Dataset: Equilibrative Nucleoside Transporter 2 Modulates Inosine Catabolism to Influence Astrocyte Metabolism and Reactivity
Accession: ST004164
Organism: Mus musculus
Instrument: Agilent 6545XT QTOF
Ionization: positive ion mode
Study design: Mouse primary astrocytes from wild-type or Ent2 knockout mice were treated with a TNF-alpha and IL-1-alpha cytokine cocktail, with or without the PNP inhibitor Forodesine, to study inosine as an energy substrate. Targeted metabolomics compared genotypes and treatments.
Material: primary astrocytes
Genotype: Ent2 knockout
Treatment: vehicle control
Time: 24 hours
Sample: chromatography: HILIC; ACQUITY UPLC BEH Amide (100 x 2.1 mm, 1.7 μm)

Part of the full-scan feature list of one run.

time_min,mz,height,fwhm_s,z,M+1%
11.01,250.987,3.7e2,32,-,-
11.01,223.045,3.1e2,15,-,-
11.01,100.076,4.4e2,30,-,-
11.01,195.122,3.2e2,13,-,-
11.02,107.086,3.6e2,8,-,-
11.03,200.094,9.9e2,31,-,-
11.04,438.099,3.3e2,6,-,-
11.05,116.071,3.3e2,7,-,-
11.06,182.081,4.1e2,24,-,-
11.06,160.901,3.5e2,17,-,-
11.06,125.071,4.0e2,56,-,-
11.06,337.141,3.0e2,5,-,-
11.06,320.873,3.0e2,7,-,-
11.07,109.065,4.2e2,4,-,-
11.08,84.045,5.1e2,219,-,-
11.08,101.060,3.3e2,21,-,-
11.10,203.222,4.4e2,51,-,-
11.10,125.096,3.3e2,5,-,-
11.10,382.877,3.0e2,5,-,-
11.11,156.961,4.4e2,17,-,-
11.11,95.060,2.7e2,6,-,-
11.12,111.080,6.1e2,28,-,-
11.13,184.073,2.8e2,2,-,-
11.16,128.070,4.0e2,49,-,-
11.16,223.044,3.1e2,4,-,-
11.17,183.102,3.1e2,5,-,-
11.19,93.070,8.1e2,152,-,-
11.21,77.038,5.9e2,493,-,-
11.21,115.076,3.4e2,14,-,-
11.21,138.951,3.3e2,7,-,-
11.22,116.071,3.3e2,5,-,-
11.23,112.077,3.7e2,5,-,-
11.25,123.117,3.1e2,4,-,-
11.26,109.065,4.6e2,8,-,-
11.27,98.975,2.9e2,3,-,-
11.28,55.054,4.7e2,47,-,-
11.28,165.054,2.6e2,3,-,-
11.29,124.076,4.2e2,17,-,-
11.29,195.122,3.7e2,17,-,-
11.30,121.064,3.1e2,3,-,-
11.31,142.122,3.4e2,11,-,-
11.31,116.071,3.2e2,4,-,-
11.31,419.087,2.6e2,5,-,-
11.32,155.107,3.2e2,4,-,-
11.33,202.105,4.1e2,12,-,-
11.33,182.081,3.3e2,8,-,-
11.34,125.096,3.5e2,6,-,-
11.35,104.071,1.4e3,261,-,-
11.36,399.346,8.4e2,118,-,-
11.36,413.265,5.2e2,105,-,-
11.36,121.040,3.7e2,10,-,-
11.36,85.065,3.1e2,12,-,-
11.38,100.076,4.5e2,16,-,-
11.40,137.097,3.5e2,18,-,-
11.40,114.092,3.4e2,2,-,-
11.40,149.024,8.6e2,255,-,-
11.41,425.362,6.7e2,27,-,-
11.41,152.070,4.1e2,68,-,-
11.42,449.358,5.4e2,31,-,-
11.43,421.328,8.8e2,144,-,-
11.43,82.914,5.7e2,396,-,-
11.43,382.876,3.5e2,20,-,-
11.43,153.138,3.2e2,2,-,-
11.45,447.344,6.8e2,37,-,-
11.45,180.103,3.3e2,4,-,-
11.46,123.056,3.5e2,4,-,-
11.46,111.044,3.4e2,16,-,-
11.47,55.054,3.6e2,19,-,-
11.48,438.100,4.4e2,59,-,-
11.49,94.065,3.2e2,4,-,-
11.50,112.076,3.8e2,23,-,-
11.50,463.317,3.5e2,3,-,-
11.51,137.097,3.4e2,14,-,-
11.51,139.094,3.0e2,7,-,-
11.51,400.349,2.7e2,6,-,-
11.52,183.102,2.9e2,6,-,-
11.53,111.080,5.6e2,14,-,-
11.53,436.112,4.8e2,102,-,-
11.54,153.138,3.4e2,6,-,-
11.58,124.076,4.7e2,20,-,-
11.60,157.169,2.9e2,8,-,-
11.61,619.180,4.1e2,84,-,-
11.62,169.133,3.2e2,6,-,-
11.62,123.117,3.1e2,15,-,-
11.63,100.076,4.7e2,30,-,-
11.63,253.141,2.9e2,3,-,-
11.64,212.095,2.9e2,7,-,-
11.65,98.975,3.0e2,5,-,-
11.65,304.899,7.9e2,183,-,-
11.66,123.055,3.4e2,9,-,-
11.66,170.117,3.0e2,13,-,-
11.69,195.122,3.1e2,5,-,-
11.70,109.064,4.8e2,15,-,-
11.72,216.226,4.0e2,36,-,-
11.72,680.478,3.8e2,14,-,-
11.74,94.065,3.6e2,7,-,-
11.74,139.094,2.9e2,3,-,-
11.74,98.975,2.8e2,3,-,-
11.75,663.451,3.3e2,11,-,-
11.75,142.122,4.1e2,18,-,-
11.76,128.070,3.7e2,35,-,-
11.76,195.122,3.5e2,13,-,-
11.78,55.054,3.1e2,9,-,-
11.80,124.076,5.3e2,4,-,-
11.80,137.097,4.4e2,26,-,-
11.80,111.044,3.4e2,5,-,-
11.80,110.096,4.0e2,23,-,-
11.80,212.095,3.1e2,5,-,-
11.82,136.062,3.7e2,11,-,-
11.83,105.954,3.2e2,16,-,-
11.83,170.117,3.0e2,3,-,-
11.87,85.084,3.7e2,18,-,-
11.88,157.169,3.1e2,18,-,-
11.89,105.954,2.8e2,4,-,-
11.92,95.060,3.4e2,5,-,-
11.93,141.091,3.7e2,2,-,-
11.95,760.218,4.0e2,17,-,-
11.95,74.096,3.2e2,6,-,-
11.95,759.220,4.6e2,24,-,-
11.97,107.086,4.4e2,56,-,-
11.97,124.076,4.2e2,14,-,-
11.97,128.071,2.7e2,3,-,-
11.99,203.222,2.6e2,2,-,-
12.00,359.123,3.5e2,6,-,-
12.00,95.086,8.4e2,171,-,-
12.00,83.050,3.4e2,6,-,-
12.01,758.219,6.5e2,19,-,-
12.02,94.065,3.6e2,5,-,-
12.03,181.124,2.6e2,4,-,-
12.07,109.064,5.8e2,7,-,-
12.07,112.076,3.8e2,20,-,-
12.07,78.984,3.3e2,5,-,-
12.09,141.091,3.7e2,3,-,-
12.09,170.118,3.1e2,6,-,-
12.10,125.095,3.6e2,7,-,-
12.10,193.122,3.1e2,6,-,-
12.11,393.286,3.2e2,3,-,-
12.11,152.070,3.1e2,2,-,-
12.12,225.131,3.4e2,4,-,-
12.15,320.873,4.6e2,97,-,-
12.17,237.194,3.8e2,49,-,-
12.18,111.080,6.9e2,6,-,-
12.19,55.054,3.5e2,21,-,-
12.20,153.091,4.9e2,173,-,-
12.20,155.106,2.9e2,3,-,-
12.22,114.092,3.0e2,6,-,-
12.23,112.076,4.5e2,10,-,-
12.23,96.081,3.9e2,11,-,-
12.23,94.065,3.8e2,14,-,-
12.23,203.222,2.5e2,4,-,-
12.24,124.085,3.1e2,3,-,-
12.25,109.064,4.9e2,8,-,-
12.25,100.076,3.1e2,10,-,-
12.26,155.070,4.9e2,258,-,-
12.26,141.091,4.0e2,8,-,-
12.26,85.065,3.2e2,9,-,-
12.27,393.286,3.2e2,9,-,-
12.27,159.168,2.6e2,9,-,-
12.28,128.070,3.9e2,43,-,-
12.28,138.127,3.1e2,8,-,-
12.30,155.107,3.7e2,7,-,-
12.31,157.169,2.9e2,14,-,-
12.33,125.096,3.4e2,4,-,-
12.33,181.124,3.2e2,10,-,-
12.34,108.044,5.4e2,136,-,-
12.35,108.081,3.0e2,4,-,-
12.36,250.987,5.0e2,130,-,-
12.40,165.090,2.4e2,3,-,-
12.43,55.054,3.3e2,5,-,-
12.44,193.122,3.3e2,6,-,-
12.45,239.127,3.0e2,8,-,-
12.45,115.076,5.2e2,148,-,-
12.45,181.125,3.7e2,11,-,-
12.46,139.051,7.7e2,108,-,-
12.46,113.060,6.1e2,130,-,-
12.46,114.092,3.5e2,19,-,-
12.46,211.133,3.1e2,18,-,-
12.46,71.086,3.1e2,6,-,-
12.47,79.054,5.2e2,88,-,-
12.47,137.097,4.4e2,21,-,-
12.47,132.076,4.1e2,47,-,-
12.48,97.065,1.2e3,146,-,-
12.48,91.054,5.7e2,168,-,-
12.48,111.044,4.2e2,45,-,-
12.48,141.091,3.7e2,23,-,-
12.49,111.080,6.1e2,8,-,-
12.49,84.045,3.9e2,8,-,-
12.49,110.060,3.2e2,8,-,-
12.49,169.133,3.1e2,20,-,-
12.49,149.096,2.9e2,5,-,-
12.50,112.095,4.3e2,8,-,-
12.50,96.080,3.1e2,4,-,-
12.50,95.060,2.6e2,4,-,-
12.51,169.086,5.5e2,97,-,-
12.51,155.107,3.6e2,5,-,-
12.51,216.226,3.5e2,10,-,-
12.51,82.065,3.0e2,4,-,-
12.52,195.122,4.2e2,4,-,-
12.53,101.060,5.7e2,81,-,-
12.54,107.086,5.1e2,106,-,-
